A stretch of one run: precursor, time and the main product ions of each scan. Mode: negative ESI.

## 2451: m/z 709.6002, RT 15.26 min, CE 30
59.0138 100
649.6340 37
61.9883 15
393.3921 10
392.3901 7
97.0281 6
645.7447 5
237.2211 5
591.5436 5
100.8539 4
518.4636 4
551.3643 4
97.0338 4
387.3109 4
476.4356 4
158.9622 4

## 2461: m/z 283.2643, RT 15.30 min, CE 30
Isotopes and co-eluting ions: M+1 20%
283.2644 100
72.2558 1

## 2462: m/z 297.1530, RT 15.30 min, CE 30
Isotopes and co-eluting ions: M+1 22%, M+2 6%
297.1533 100
72.0172 6
183.0122 5
72.0216 4
97.0284 3
121.0289 2
85.0303 2
76.9490 1

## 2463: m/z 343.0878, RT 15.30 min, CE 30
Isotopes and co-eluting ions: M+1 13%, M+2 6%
59.0138 100
241.0560 18
241.0202 7
97.0317 5
283.2631 4

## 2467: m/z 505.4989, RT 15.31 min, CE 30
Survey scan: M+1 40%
505.4991 100
97.0324 2
370.8228 2
335.2101 1
58.0458 1
97.0270 1
319.7193 1
129.9699 1
157.0706 1
190.0778 1
60.0782 1

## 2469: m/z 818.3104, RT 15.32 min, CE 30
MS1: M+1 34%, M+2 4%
59.0138 100
281.2486 30
255.2330 12
97.0285 11
744.5518 9
253.2168 4
312.2903 3
726.4667 3

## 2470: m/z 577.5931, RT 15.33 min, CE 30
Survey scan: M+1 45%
577.5922 100
72.0375 38
97.0313 16
522.8416 6
260.8083 6
411.8964 6
418.1295 6
272.7021 6
188.8771 5

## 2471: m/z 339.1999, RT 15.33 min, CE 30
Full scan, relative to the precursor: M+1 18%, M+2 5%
339.2000 100
183.0119 4
97.0274 1
282.0056 1
170.2150 1
97.0327 1

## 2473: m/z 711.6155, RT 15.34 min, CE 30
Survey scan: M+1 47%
59.0137 100
61.9884 16
97.0293 5

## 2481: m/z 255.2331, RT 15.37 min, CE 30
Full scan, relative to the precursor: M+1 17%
255.2331 100
97.0277 1

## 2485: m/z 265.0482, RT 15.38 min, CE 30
121.0295 100
96.9602 77
265.0479 5

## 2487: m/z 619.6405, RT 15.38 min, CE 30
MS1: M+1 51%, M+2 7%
619.6392 100
97.0312 13
507.4337 6
526.6999 6
285.8121 6
145.1529 6
59.0139 5

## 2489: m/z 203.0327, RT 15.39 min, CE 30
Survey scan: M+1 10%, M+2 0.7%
121.0296 100

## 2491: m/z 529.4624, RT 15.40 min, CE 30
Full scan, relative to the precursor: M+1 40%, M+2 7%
529.4630 100
97.0312 11
285.2128 7
479.0687 5
69.9574 5
144.0607 5

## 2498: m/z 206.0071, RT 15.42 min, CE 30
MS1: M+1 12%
61.9883 100
97.0273 3

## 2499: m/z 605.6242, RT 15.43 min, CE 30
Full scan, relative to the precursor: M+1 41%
605.6253 100
260.8961 7
469.7965 7
479.4093 7
249.1701 7
540.0984 6
309.9779 6
98.9553 6
128.0820 5

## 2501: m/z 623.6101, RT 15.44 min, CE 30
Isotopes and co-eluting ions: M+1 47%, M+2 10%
59.0138 100
97.0336 31
232.9753 22
97.0265 22
244.9755 14
184.9547 11
511.9299 9
63.0700 8
86.0143 8

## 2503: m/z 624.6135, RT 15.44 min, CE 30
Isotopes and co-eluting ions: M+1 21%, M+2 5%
59.0138 100
407.6813 46
568.5950 40
169.8081 37
54.0245 36
51.9152 35
359.0029 34
347.9854 33
111.8648 33
321.1498 32

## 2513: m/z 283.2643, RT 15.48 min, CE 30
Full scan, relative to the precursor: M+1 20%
283.2644 100
72.0241 1
97.0296 1

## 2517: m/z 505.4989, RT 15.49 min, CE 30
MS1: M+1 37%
505.4991 100
97.0278 3
201.1075 1
138.9335 1
183.8391 1

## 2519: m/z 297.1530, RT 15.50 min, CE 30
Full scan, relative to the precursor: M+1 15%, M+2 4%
297.1532 100
183.0121 4
61.8894 1
224.1064 1
71.9785 1
95.0202 1

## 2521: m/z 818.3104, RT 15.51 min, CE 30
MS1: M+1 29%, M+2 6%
59.0137 100
281.2483 41
255.2333 21
72.0420 18
97.0299 10
744.5569 7
253.2183 6
72.0379 5
418.1783 5
312.2916 4
94.0117 4
268.8323 4
788.0705 4
338.3947 4
202.9080 3

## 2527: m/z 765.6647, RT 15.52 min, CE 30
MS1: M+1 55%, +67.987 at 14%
59.0138 100
97.0297 6
92.0263 4
63.9527 4
57.9104 3

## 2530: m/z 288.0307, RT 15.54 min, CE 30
59.0137 100
203.9734 10
227.9737 9
158.9390 8
61.9883 6
97.0271 4
288.0310 3

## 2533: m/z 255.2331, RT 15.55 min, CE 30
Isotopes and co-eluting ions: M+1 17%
255.2332 100
72.1783 1

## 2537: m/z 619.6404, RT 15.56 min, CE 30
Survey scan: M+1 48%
619.6401 100
97.0282 9
59.0138 8
446.8634 7
481.0176 6
261.7080 6
124.9537 5
97.0334 5
62.0646 4

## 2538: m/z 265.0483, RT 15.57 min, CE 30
121.0295 100
96.9602 67
265.0478 5

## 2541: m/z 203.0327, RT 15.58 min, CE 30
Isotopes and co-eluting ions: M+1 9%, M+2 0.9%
121.0296 100

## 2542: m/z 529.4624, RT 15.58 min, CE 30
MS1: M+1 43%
529.4615 100
97.0272 23
97.0341 14
479.5516 8
143.8404 7
266.2925 7
297.1400 7
238.0447 6
88.9360 6
274.6994 6

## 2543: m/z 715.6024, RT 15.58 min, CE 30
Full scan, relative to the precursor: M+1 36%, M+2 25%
59.0137 100
97.0294 80
281.2491 74
215.8601 47
325.6521 42
124.9761 40

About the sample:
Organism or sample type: Mus musculus
Acquired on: Thermo Q Exactive Plus Orbitrap
Method: negative ionization, reversed phase lipidomics
Time: 48 hours after transfection
Strain: N2A Piezo1 knockout cell line
Material: Neuro2A cells
Sample: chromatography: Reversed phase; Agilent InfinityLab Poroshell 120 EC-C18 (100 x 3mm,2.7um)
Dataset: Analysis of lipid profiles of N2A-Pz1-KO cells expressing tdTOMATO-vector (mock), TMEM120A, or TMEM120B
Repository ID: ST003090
